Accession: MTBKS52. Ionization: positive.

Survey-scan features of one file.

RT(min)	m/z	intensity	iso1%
4.56	594.164	2.7e1	-
4.58	406.068	2.0e1	-
4.58	756.188	4.7e1	-
4.58	316.220	2.9e1	-
4.59	786.196	3.9e1	-
4.59	820.203	3.5e1	-
4.59	842.122	2.3e1	-
4.60	801.192	2.0e1	-
4.62	370.242	6.1e1	-
4.62	342.215	6.0e1	-
4.62	363.144	5.1e1	-
4.63	141.959	6.8e1	-
4.63	128.950	3.9e1	-
4.64	130.967	4.3e1	-
4.64	359.142	3.5e1	-
4.64	369.116	2.2e1	-
4.65	113.964	4.8e1	-
4.66	137.057	4.6e1	-
4.66	565.160	3.8e1	-
4.68	280.055	1.8e1	-
4.68	303.048	6.9e1	-
4.69	305.982	2.6e1	-
4.69	313.142	2.6e1	-
4.72	186.956	3.5e1	-
4.73	110.021	1.4e1	-
4.74	832.229	2.1e1	-
4.75	128.949	4.1e1	-
4.75	698.742	1.5e1	-
4.76	625.186	5.8e1	-
4.76	111.017	3.7e1	-
4.77	574.053	1.5e1	-
4.78	130.965	4.4e1	-
4.78	401.273	1.3e1	-
4.79	463.123	2.4e1	-
4.79	112.956	1.3e1	-
4.79	186.957	3.1e1	-
4.80	111.984	1.4e1	-
4.82	207.065	6.9e1	-
4.82	394.194	1.7e1	-
4.83	165.056	3.2e1	-
